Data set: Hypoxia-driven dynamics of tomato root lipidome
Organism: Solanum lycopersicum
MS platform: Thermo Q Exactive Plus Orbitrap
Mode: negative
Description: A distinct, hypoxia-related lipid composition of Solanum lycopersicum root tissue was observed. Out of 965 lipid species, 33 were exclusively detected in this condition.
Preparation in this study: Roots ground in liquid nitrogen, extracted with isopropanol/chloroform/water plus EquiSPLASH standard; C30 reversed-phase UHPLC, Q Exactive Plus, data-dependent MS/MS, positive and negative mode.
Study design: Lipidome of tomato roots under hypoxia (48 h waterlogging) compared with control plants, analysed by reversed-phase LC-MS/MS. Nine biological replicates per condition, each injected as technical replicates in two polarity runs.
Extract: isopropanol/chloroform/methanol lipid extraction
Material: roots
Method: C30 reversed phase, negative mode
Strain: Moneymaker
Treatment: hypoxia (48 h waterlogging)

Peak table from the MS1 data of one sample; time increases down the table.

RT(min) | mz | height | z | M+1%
0.99 | 407.156 | 2.0e5 | - | -
0.99 | 130.943 | 1.9e5 | - | -
0.99 | 301.072 | 1.9e5 | - | -
0.99 | 237.076 | 1.8e5 | - | -
0.99 | 165.055 | 1.7e5 | - | -
0.99 | 569.245 | 1.6e5 | - | -
0.99 | 265.120 | 1.5e5 | - | -
0.99 | 203.092 | 1.5e5 | - | -
0.99 | 208.007 | 1.4e5 | - | -
0.99 | 611.256 | 1.3e5 | - | -
0.99 | 241.108 | 1.3e5 | - | -
0.99 | 214.108 | 1.2e5 | - | -
0.99 | 222.077 | 1.2e5 | - | -
0.99 | 155.070 | 1.2e5 | - | -
0.99 | 236.093 | 1.2e5 | - | -
0.99 | 318.062 | 1.1e5 | - | -
0.99 | 235.061 | 1.1e5 | - | -
0.99 | 201.076 | 1.1e5 | - | -
0.99 | 203.056 | 1.0e5 | - | -
0.99 | 200.129 | 1.0e5 | - | -
0.99 | 198.040 | 1.0e5 | - | -
0.99 | 393.178 | 9.2e4 | - | -
0.99 | 273.098 | 9.2e4 | - | -
0.99 | 505.093 | 9.1e4 | - | -
0.99 | 143.034 | 8.9e4 | - | -
0.99 | 224.056 | 8.1e4 | - | -
0.99 | 271.060 | 8.0e4 | - | -
0.99 | 164.034 | 7.9e4 | - | -
0.99 | 301.130 | 7.7e4 | - | -
0.99 | 169.050 | 7.7e4 | - | -
0.99 | 183.065 | 7.6e4 | - | -
0.99 | 142.013 | 7.6e4 | - | -
0.99 | 247.046 | 7.3e4 | - | -
0.99 | 161.045 | 7.1e4 | - | -
0.99 | 401.182 | 7.0e4 | - | -
0.99 | 295.067 | 6.8e4 | - | -
0.99 | 162.019 | 6.7e4 | - | -
0.99 | 257.082 | 6.6e4 | - | -
0.99 | 210.040 | 6.2e4 | - | -
1.01 | 287.150 | 5.4e5 | 1 | 13
1.01 | 169.086 | 5.1e5 | - | -
1.01 | 189.113 | 5.0e5 | - | -
1.01 | 171.065 | 4.9e5 | - | -
1.01 | 199.097 | 4.9e5 | - | -
1.01 | 175.097 | 4.4e5 | - | -
1.01 | 255.124 | 4.2e5 | - | -
1.01 | 323.187 | 4.1e5 | 1 | 15
1.01 | 341.197 | 3.9e5 | - | -
1.01 | 159.065 | 3.7e5 | - | -
1.01 | 183.102 | 3.3e5 | - | -
1.01 | 521.124 | 3.2e5 | - | -
1.01 | 479.214 | 3.2e5 | - | -
1.01 | 213.113 | 3.2e5 | - | -
1.01 | 282.049 | 3.1e5 | - | -
1.01 | 353.161 | 3.0e5 | - | -
1.01 | 117.054 | 2.9e5 | - | -
1.01 | 497.224 | 2.8e5 | 1 | 30
1.01 | 287.002 | 2.8e5 | - | -
1.01 | 179.034 | 2.7e5 | - | -
1.01 | 243.124 | 2.6e5 | - | -
1.01 | 157.086 | 2.6e5 | - | -
1.01 | 257.103 | 2.5e5 | - | -
1.01 | 297.171 | 2.4e5 | - | -
1.01 | 425.182 | 2.3e5 | - | -
1.01 | 257.140 | 2.3e5 | - | -
1.01 | 225.113 | 2.2e5 | - | -
1.01 | 357.192 | 2.2e5 | - | -
1.01 | 231.124 | 2.2e5 | - | -
1.01 | 177.055 | 2.1e5 | - | -
1.01 | 245.139 | 2.1e5 | - | -
1.01 | 238.072 | 2.1e5 | - | -
1.01 | 271.155 | 2.1e5 | - | -
1.01 | 197.081 | 2.0e5 | - | -
1.01 | 493.230 | 2.0e5 | - | -
1.01 | 229.108 | 2.0e5 | - | -
1.01 | 321.171 | 1.8e5 | - | -
1.01 | 195.066 | 1.8e5 | - | -
1.01 | 135.044 | 1.8e5 | - | -
1.01 | 285.134 | 1.8e5 | - | -
1.01 | 163.039 | 1.7e5 | - | -
1.01 | 143.070 | 1.5e5 | - | -
1.01 | 583.261 | 1.5e5 | - | -
1.01 | 159.029 | 1.4e5 | - | -
1.01 | 118.029 | 1.4e5 | - | -
1.01 | 285.171 | 1.4e5 | - | -
1.01 | 331.122 | 1.4e5 | - | -
1.01 | 273.135 | 1.3e5 | - | -
1.01 | 259.119 | 1.3e5 | - | -
1.01 | 193.050 | 1.3e5 | - | -
1.01 | 147.044 | 1.3e5 | - | -
1.01 | 379.161 | 1.2e5 | - | -
1.01 | 281.140 | 1.2e5 | - | -
1.01 | 273.171 | 1.2e5 | - | -
1.01 | 253.108 | 1.2e5 | - | -
1.01 | 311.151 | 1.2e5 | - | -
1.01 | 431.229 | 1.1e5 | - | -
1.01 | 261.098 | 1.1e5 | - | -
1.01 | 122.023 | 1.1e5 | - | -
1.01 | 334.130 | 1.1e5 | - | -
1.01 | 174.055 | 1.0e5 | - | -
1.01 | 153.055 | 1.0e5 | - | -
1.01 | 355.177 | 1.0e5 | - | -
1.01 | 271.119 | 1.0e5 | - | -
1.01 | 337.166 | 9.5e4 | - | -
1.01 | 267.124 | 9.4e4 | - | -
1.01 | 397.222 | 8.8e4 | - | -
1.01 | 204.066 | 8.6e4 | - | -
1.01 | 386.182 | 8.5e4 | - | -
1.01 | 245.103 | 8.2e4 | - | -
1.01 | 275.150 | 8.1e4 | - | -
1.01 | 115.039 | 7.7e4 | - | -
1.01 | 323.150 | 7.7e4 | - | -
1.01 | 179.071 | 7.6e4 | - | -
1.01 | 291.145 | 7.6e4 | - | -
1.01 | 233.103 | 7.2e4 | - | -
1.01 | 101.059 | 7.0e4 | - | -
1.01 | 289.166 | 6.6e4 | - | -
1.01 | 353.197 | 6.4e4 | - | -
1.04 | 227.129 | 4.1e5 | - | -
1.04 | 241.144 | 3.7e5 | - | -
1.04 | 229.144 | 3.7e5 | - | -
1.04 | 269.140 | 3.5e5 | - | -
1.04 | 317.161 | 3.3e5 | - | -
1.04 | 115.075 | 3.2e5 | - | -
1.04 | 295.155 | 3.1e5 | - | -
1.04 | 159.978 | 2.8e5 | - | -
1.04 | 283.155 | 2.6e5 | - | -
1.04 | 251.017 | 2.2e5 | - | -
1.04 | 152.034 | 2.1e5 | - | -
1.04 | 303.145 | 1.8e5 | - | -
1.04 | 207.066 | 1.8e5 | - | -
1.04 | 325.166 | 1.7e5 | - | -
1.04 | 217.144 | 1.6e5 | - | -
1.04 | 231.160 | 1.5e5 | - | -
1.04 | 363.167 | 1.5e5 | - | -
1.04 | 311.187 | 1.4e5 | - | -
1.04 | 279.160 | 1.4e5 | - | -
1.04 | 225.055 | 1.2e5 | - | -
1.04 | 105.018 | 1.1e5 | - | -
1.04 | 259.155 | 1.1e5 | - | -
1.04 | 269.176 | 1.0e5 | - | -
1.04 | 280.062 | 1.0e5 | - | -
1.04 | 313.202 | 9.7e4 | - | -
1.04 | 267.088 | 9.7e4 | - | -
1.04 | 318.044 | 9.0e4 | - | -
1.04 | 299.186 | 8.8e4 | - | -
1.04 | 287.186 | 8.0e4 | - | -
1.04 | 349.187 | 6.9e4 | - | -
1.04 | 245.941 | 6.1e4 | - | -
1.07 | 149.936 | 3.6e5 | - | -
1.07 | 135.029 | 2.1e5 | - | -
1.07 | 185.118 | 1.7e5 | - | -
1.07 | 199.133 | 1.5e5 | - | -
1.07 | 265.051 | 7.6e4 | - | -
1.09 | 239.071 | 4.1e5 | - | -
1.09 | 299.150 | 2.2e5 | - | -
1.09 | 421.208 | 1.5e5 | - | -
1.09 | 166.050 | 8.7e4 | - | -
1.12 | 193.086 | 5.8e5 | - | -
1.12 | 601.339 | 3.5e5 | - | -
1.12 | 243.160 | 2.3e5 | - | -
1.12 | 423.164 | 1.7e5 | - | -
1.12 | 345.156 | 1.6e5 | - | -
1.12 | 213.149 | 1.3e5 | - | -
1.12 | 329.197 | 9.7e4 | - | -
1.12 | 211.133 | 9.3e4 | - | -
1.12 | 209.154 | 8.6e4 | - | -
1.12 | 340.213 | 6.5e4 | - | -
1.15 | 438.099 | 5.7e5 | 1 | 29
1.15 | 681.298 | 3.0e5 | 1 | 39
1.15 | 399.202 | 2.7e5 | - | -
1.15 | 393.102 | 2.4e5 | - | -
1.15 | 296.150 | 2.2e5 | - | -
1.15 | 387.287 | 2.2e5 | - | -
1.15 | 392.094 | 2.0e5 | - | -
1.15 | 257.176 | 1.9e5 | - | -
1.15 | 209.118 | 1.9e5 | - | -
1.15 | 343.213 | 1.8e5 | - | -
1.15 | 223.170 | 1.7e5 | - | -
1.15 | 207.139 | 1.5e5 | - | -
1.15 | 435.224 | 1.2e5 | - | -
1.15 | 331.150 | 1.1e5 | - | -
1.15 | 283.192 | 1.0e5 | - | -
1.15 | 285.207 | 9.5e4 | - | -
1.15 | 319.176 | 7.8e4 | - | -
1.18 | 313.166 | 5.2e5 | 1 | 13
1.18 | 357.228 | 4.8e5 | 1 | 24
1.18 | 194.082 | 4.1e5 | - | -
1.18 | 331.176 | 3.4e5 | - | -
1.18 | 201.149 | 3.2e5 | - | -
1.18 | 329.152 | 3.1e5 | - | -
1.18 | 242.082 | 2.0e5 | - | -
1.18 | 195.138 | 1.8e5 | - | -
1.18 | 428.070 | 1.6e5 | - | -
1.18 | 225.149 | 1.4e5 | - | -
1.18 | 307.192 | 1.4e5 | - | -
1.18 | 333.136 | 1.3e5 | - | -
1.18 | 533.315 | 1.3e5 | - | -
1.18 | 271.191 | 1.2e5 | - | -
1.18 | 215.165 | 1.1e5 | - | -
1.18 | 341.161 | 1.1e5 | - | -
1.18 | 293.016 | 1.1e5 | - | -
1.18 | 413.079 | 1.1e5 | - | -
1.18 | 414.076 | 1.0e5 | - | -
1.18 | 456.146 | 9.1e4 | - | -
1.18 | 313.239 | 8.6e4 | - | -
1.18 | 287.223 | 8.1e4 | - | -
1.18 | 295.191 | 6.5e4 | - | -
1.20 | 163.839 | 5.2e5 | - | -
1.20 | 136.890 | 4.0e5 | - | -
1.20 | 122.897 | 3.7e5 | - | -
1.20 | 170.832 | 3.4e5 | - | -
1.20 | 355.213 | 2.6e5 | 1 | 21
1.20 | 207.836 | 2.5e5 | - | -
1.20 | 215.084 | 2.5e5 | - | -
1.20 | 255.822 | 2.2e5 | - | -
1.20 | 168.835 | 2.0e5 | - | -
1.20 | 249.149 | 2.0e5 | - | -
1.20 | 278.025 | 1.9e5 | - | -
1.20 | 239.067 | 1.9e5 | - | -
1.20 | 172.829 | 1.6e5 | - | -
1.20 | 257.819 | 1.6e5 | - | -
1.20 | 167.833 | 1.4e5 | - | -
1.20 | 293.101 | 1.4e5 | - | -
1.20 | 381.153 | 1.4e5 | - | -
1.20 | 305.970 | 1.2e5 | - | -
1.20 | 160.841 | 1.2e5 | - | -
1.20 | 454.130 | 1.1e5 | - | -
1.20 | 169.863 | 1.1e5 | - | -
1.20 | 171.860 | 9.9e4 | - | -
1.20 | 190.859 | 9.2e4 | - | -
1.20 | 397.148 | 8.7e4 | - | -
1.20 | 293.870 | 8.2e4 | - | -
1.20 | 217.081 | 7.6e4 | - | -
1.20 | 209.833 | 6.6e4 | - | -
1.20 | 158.990 | 6.4e4 | - | -
1.20 | 192.856 | 6.3e4 | - | -
1.20 | 412.083 | 6.3e4 | - | -
1.23 | 255.160 | 5.1e5 | 1 | 14
1.23 | 688.371 | 4.0e5 | 1 | 36
1.23 | 369.153 | 3.7e5 | 1 | 17
1.23 | 237.149 | 3.1e5 | 1 | 16
1.23 | 179.891 | 3.0e5 | - | -
1.23 | 205.839 | 2.5e5 | - | -
1.23 | 672.379 | 2.2e5 | 1 | 35
1.23 | 509.164 | 1.9e5 | 1 | 22
1.23 | 441.177 | 1.7e5 | 1 | 30
1.23 | 303.973 | 1.7e5 | - | -
1.23 | 312.769 | 1.5e5 | - | -
1.23 | 135.894 | 1.4e5 | - | -
1.23 | 181.889 | 1.2e5 | - | -
1.23 | 132.867 | 1.0e5 | - | -
1.23 | 173.868 | 9.6e4 | - | -
1.23 | 132.899 | 7.4e4 | - | -
1.23 | 215.868 | 7.1e4 | - | -
1.23 | 555.154 | 7.1e4 | - | -
1.23 | 175.865 | 6.9e4 | - | -
1.23 | 530.088 | 6.8e4 | - | -
1.23 | 293.140 | 6.7e4 | - | -
1.23 | 134.864 | 6.6e4 | - | -
1.23 | 634.324 | 6.2e4 | - | -
1.26 | 789.382 | 3.1e5 | - | -
1.26 | 457.183 | 2.2e5 | 1 | 23
1.26 | 539.110 | 2.2e5 | 1 | 51
1.26 | 686.395 | 1.6e5 | - | -
1.26 | 163.896 | 1.4e5 | - | -
1.26 | 529.081 | 7.7e4 | - | -
1.36 | 113.925 | 3.7e5 | - | -
1.41 | 121.028 | 1.8e5 | - | -
1.42 | 113.925 | 3.8e5 | - | -
1.42 | 114.933 | 2.0e5 | - | -
1.42 | 286.051 | 8.5e4 | - | -
1.42 | 115.915 | 6.0e4 | - | -
1.44 | 112.946 | 7.1e4 | - | -
1.46 | 302.046 | 5.3e5 | 1 | 14
1.46 | 350.046 | 2.9e5 | 1 | 20
1.46 | 258.057 | 6.8e4 | - | -
1.48 | 257.049 | 4.0e5 | 1 | 9
1.48 | 305.049 | 1.4e5 | - | -
1.52 | 190.928 | 2.3e5 | - | -
1.52 | 235.926 | 2.3e5 | - | -
1.52 | 130.928 | 1.7e5 | - | -
1.52 | 249.978 | 6.1e4 | - | -
1.55 | 397.226 | 1.1e5 | - | -
1.57 | 171.102 | 9.7e4 | - | -
1.57 | 380.093 | 7.7e4 | - | -
1.57 | 115.879 | 7.6e4 | - | -
1.57 | 423.275 | 6.9e4 | - | -
1.57 | 144.865 | 6.9e4 | - | -
1.57 | 277.145 | 6.3e4 | - | -
1.59 | 688.374 | 5.0e5 | 1 | 42
1.59 | 474.263 | 3.2e5 | - | -
1.59 | 295.228 | 2.8e5 | 1 | 19
1.59 | 271.064 | 2.0e5 | - | -
1.59 | 229.181 | 7.3e4 | - | -
1.62 | 325.184 | 4.7e5 | - | -
1.62 | 233.154 | 4.1e5 | - | -
1.64 | 133.922 | 4.6e5 | 1 | 11
1.64 | 131.914 | 4.0e5 | - | -
1.64 | 117.918 | 3.9e5 | - | -
1.64 | 101.932 | 3.2e5 | - | -
1.64 | 316.062 | 2.3e5 | - | -
1.64 | 562.315 | 2.2e5 | 1 | 37
1.64 | 113.023 | 1.3e5 | - | -
1.64 | 134.921 | 1.1e5 | - | -
1.64 | 249.150 | 1.0e5 | 1 | 20
1.64 | 102.931 | 7.7e4 | - | -
1.64 | 144.978 | 7.6e4 | - | -
1.64 | 315.254 | 6.9e4 | - | -
1.65 | 292.204 | 1.5e5 | - | -
1.65 | 118.931 | 7.3e4 | - | -
1.68 | 309.174 | 2.2e5 | - | -
1.69 | 113.925 | 5.8e5 | - | -
1.69 | 311.169 | 5.4e5 | 1 | 23
1.69 | 234.158 | 8.0e4 | - | -
1.69 | 475.266 | 7.2e4 | - | -
1.69 | 146.938 | 6.5e4 | - | -
1.71 | 160.917 | 2.6e5 | - | -
1.71 | 115.915 | 8.8e4 | - | -
1.72 | 351.091 | 9.6e4 | - | -
1.73 | 117.935 | 3.9e5 | - | -
1.73 | 117.918 | 3.3e5 | - | -
1.73 | 144.928 | 8.6e4 | - | -
1.73 | 115.960 | 8.1e4 | - | -
1.74 | 131.914 | 4.4e5 | - | -
1.74 | 130.928 | 2.1e5 | - | -
1.75 | 115.923 | 7.8e4 | - | -
1.77 | 113.925 | 5.8e5 | - | -
1.77 | 115.915 | 9.1e4 | - | -
1.77 | 297.171 | 9.0e4 | - | -
1.77 | 144.916 | 8.5e4 | - | -
1.77 | 115.880 | 8.1e4 | - | -
1.79 | 221.154 | 3.8e5 | 1 | 18
1.79 | 114.933 | 3.5e5 | - | -
1.79 | 112.980 | 8.8e4 | - | -
1.80 | 293.212 | 2.6e5 | 1 | 20
1.81 | 115.878 | 6.9e4 | - | -
1.83 | 113.023 | 1.2e5 | - | -
1.83 | 438.135 | 8.8e4 | - | -
1.83 | 146.938 | 7.0e4 | - | -
1.84 | 130.928 | 1.8e5 | - | -
1.84 | 134.921 | 1.2e5 | - | -
1.86 | 100.925 | 4.6e5 | - | -
1.86 | 117.918 | 3.4e5 | - | -
1.86 | 421.227 | 1.4e5 | 1 | 24
1.86 | 353.200 | 1.3e5 | 1 | 24
1.86 | 115.915 | 8.2e4 | - | -
1.86 | 112.980 | 8.1e4 | - | -
1.86 | 115.916 | 6.8e4 | - | -
1.87 | 131.914 | 4.0e5 | - | -
1.87 | 101.940 | 2.7e5 | - | -
1.87 | 112.980 | 9.5e4 | - | -
1.87 | 158.990 | 6.8e4 | - | -
1.88 | 113.024 | 1.0e5 | - | -
1.88 | 191.919 | 8.3e4 | - | -
1.90 | 131.914 | 4.1e5 | - | -
1.90 | 144.917 | 8.5e4 | - | -
1.93 | 383.187 | 4.6e5 | 1 | 28
1.93 | 101.940 | 2.9e5 | - | -
1.93 | 144.866 | 8.1e4 | - | -
1.94 | 100.925 | 4.2e5 | - | -
1.94 | 144.928 | 9.3e4 | - | -
1.94 | 497.180 | 8.8e4 | - | -
1.96 | 146.930 | 1.0e5 | 1 | 14
1.96 | 259.901 | 7.2e4 | - | -
1.97 | 113.023 | 1.1e5 | - | -
1.97 | 148.938 | 7.3e4 | - | -
1.97 | 287.904 | 6.5e4 | - | -
1.98 | 144.917 | 7.7e4 | - | -
1.99 | 112.981 | 7.6e4 | - | -
2.01 | 187.926 | 1.4e5 | - | -
2.01 | 351.185 | 6.1e4 | - | -
2.02 | 131.914 | 4.2e5 | - | -
2.02 | 565.334 | 3.4e5 | - | -
2.02 | 199.850 | 3.1e5 | - | -
2.05 | 566.337 | 6.3e4 | - | -
2.06 | 113.925 | 5.4e5 | - | -
2.06 | 100.925 | 4.0e5 | - | -
2.06 | 305.216 | 3.8e5 | 1 | 18
2.06 | 130.928 | 1.7e5 | - | -
2.06 | 526.315 | 1.7e5 | 1 | 30
2.06 | 326.188 | 8.6e4 | - | -
2.07 | 131.914 | 4.1e5 | - | -
2.07 | 144.916 | 9.7e4 | - | -
2.07 | 115.915 | 9.0e4 | - | -
2.07 | 478.284 | 8.5e4 | - | -
2.10 | 190.920 | 2.8e5 | - | -
2.11 | 113.925 | 5.1e5 | - | -
2.11 | 438.263 | 1.8e5 | - | -
2.11 | 101.923 | 1.2e5 | - | -
2.11 | 148.938 | 7.5e4 | - | -
2.15 | 117.918 | 3.2e5 | - | -
2.15 | 250.145 | 1.6e5 | - | -
2.16 | 144.979 | 7.7e4 | - | -
2.17 | 113.925 | 5.2e5 | - | -
2.18 | 213.918 | 1.4e5 | - | -
2.19 | 145.926 | 1.5e5 | - | -
2.21 | 101.940 | 2.8e5 | - | -
2.21 | 158.977 | 8.5e4 | - | -
2.24 | 113.925 | 5.4e5 | - | -
